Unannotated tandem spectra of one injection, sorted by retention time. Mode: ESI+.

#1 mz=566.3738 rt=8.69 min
pk 566.371 100
pk 227.199 54
pk 310.311 20
pk 171.133 9
pk 299.305 6
pk 134.998 6
pk 564.340 6
pk 85.101 6
pk 282.268 6
pk 563.262 6
pk 211.154 5
pk 301.694 5
pk 239.128 5
pk 521.527 5
pk 548.504 5
pk 541.060 5
pk 202.802 4
pk 255.231 4
pk 335.257 4
pk 563.902 4
pk 564.407 4
pk 281.299 4
pk 177.102 4
pk 300.303 4
pk 313.266 4
pk 129.090 4
pk 257.131 4
pk 329.343 4

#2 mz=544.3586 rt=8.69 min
pk 544.361 100
pk 227.199 54
pk 228.204 15
pk 384.755 15
pk 510.917 13
pk 228.819 13
pk 312.311 13
pk 321.147 10
pk 113.065 10
pk 215.148 10
pk 541.425 10
pk 260.124 9
pk 163.146 9
pk 542.434 9
pk 256.221 9
pk 289.232 9
pk 229.203 8
pk 234.755 8
pk 288.112 7
pk 256.257 6
pk 170.160 6
pk 541.482 6
pk 175.145 5
pk 255.231 5

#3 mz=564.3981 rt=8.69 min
pk 282.282 100
pk 310.309 86
pk 227.205 62
pk 561.320 50
pk 562.329 50
pk 199.166 33
pk 311.300 22
pk 562.471 21
pk 202.998 21
pk 259.175 21
pk 355.250 21
pk 85.099 19
pk 535.491 19
pk 299.248 19
pk 124.094 17
pk 225.075 17
pk 283.297 15
pk 175.129 15
pk 227.168 15
pk 552.216 14
pk 133.086 13
pk 159.148 13
pk 225.187 13
pk 233.187 13
pk 309.347 13
pk 266.246 13
pk 284.284 12
pk 511.813 12

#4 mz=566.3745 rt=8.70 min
pk 566.375 100
pk 282.285 53
pk 310.309 46
pk 227.196 42
pk 299.308 19
pk 563.885 16
pk 283.263 12
pk 146.093 10
pk 563.336 9
pk 327.350 8
pk 209.183 8
pk 345.218 8
pk 355.301 8
pk 544.866 8
pk 474.791 8
pk 545.427 8
pk 564.563 6
pk 117.094 6
pk 463.559 6
pk 101.095 5
pk 129.091 5
pk 183.175 5
pk 309.308 5
pk 310.278 5
pk 355.186 5
pk 564.388 4

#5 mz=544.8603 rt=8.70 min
pk 544.864 100
pk 227.200 38
pk 179.118 13
pk 199.171 11
pk 244.160 11
pk 151.074 10
pk 379.109 10
pk 272.118 9
pk 375.222 9
pk 519.795 9
pk 310.281 9
pk 169.053 8
pk 259.059 8
pk 171.137 7
pk 543.282 7
pk 103.123 7
pk 400.791 6
pk 541.547 6
pk 233.147 5

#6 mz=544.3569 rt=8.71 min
pk 227.197 100
pk 284.290 64
pk 542.777 58
pk 228.205 53
pk 542.427 53
pk 275.099 49
pk 542.377 49
pk 311.291 47
pk 415.199 47
pk 115.112 46
pk 245.942 46
pk 300.283 46
pk 81.030 44
pk 168.128 44
pk 313.270 42
pk 537.344 42
pk 115.074 41
pk 268.026 39
pk 248.043 37
pk 255.233 37
pk 311.014 32
pk 229.212 27

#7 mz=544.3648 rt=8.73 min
pk 544.361 100
pk 227.197 66
pk 233.172 21
pk 405.412 13
pk 87.042 13
pk 183.168 13
pk 534.789 13
pk 228.202 12
pk 273.181 12
pk 541.158 12
pk 471.306 11
pk 500.687 11
pk 255.153 10
pk 527.331 10
pk 541.419 10
pk 313.273 10
pk 541.884 10
pk 494.012 9
pk 139.072 9
pk 459.797 9
pk 117.091 8
pk 153.083 8
pk 283.262 8
pk 411.360 8
pk 489.384 8
pk 213.105 7
pk 333.185 7
pk 524.306 7

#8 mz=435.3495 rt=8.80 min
pk 98.983 100
pk 433.295 20
pk 116.998 11
pk 194.997 7
pk 213.007 7
pk 214.981 5
pk 97.104 4
pk 281.109 4
pk 98.891 4
pk 226.036 3
pk 111.121 3
pk 179.001 3
pk 85.100 3
pk 197.005 3
pk 268.095 3
pk 249.077 2
pk 371.150 2
pk 217.153 2
pk 265.060 2
pk 110.103 2
pk 166.056 2
pk 267.169 2
pk 393.809 2
pk 180.996 2
pk 196.977 2
pk 251.010 2
pk 322.787 2
pk 432.367 2

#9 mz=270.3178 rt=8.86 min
pk 270.314 100
pk 160.089 12
pk 161.134 10
pk 148.085 9
pk 212.049 9
pk 199.108 5

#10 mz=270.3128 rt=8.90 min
pk 270.313 100
pk 85.100 5
pk 268.742 5
pk 123.081 5
pk 97.067 3

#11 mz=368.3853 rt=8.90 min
pk 368.389 100
pk 355.075 15
pk 256.283 12
pk 321.231 11
pk 125.095 9
pk 144.136 9
pk 217.970 8
pk 114.090 7
pk 87.042 6
pk 139.109 6
pk 285.006 6
pk 266.718 6
pk 339.035 6
pk 207.115 6
pk 298.958 6
pk 366.365 5
pk 229.070 5

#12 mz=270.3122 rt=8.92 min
pk 270.316 100
pk 205.149 10
pk 185.096 7
pk 197.134 5

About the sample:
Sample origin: Homo sapiens
Instrument: maXis
Study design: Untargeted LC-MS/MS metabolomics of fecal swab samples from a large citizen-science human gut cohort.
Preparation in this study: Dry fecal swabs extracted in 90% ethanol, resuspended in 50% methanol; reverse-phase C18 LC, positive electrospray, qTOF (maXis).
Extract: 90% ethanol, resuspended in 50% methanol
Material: feces
Clinical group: healthy
Project: AmericanGut3K dataset
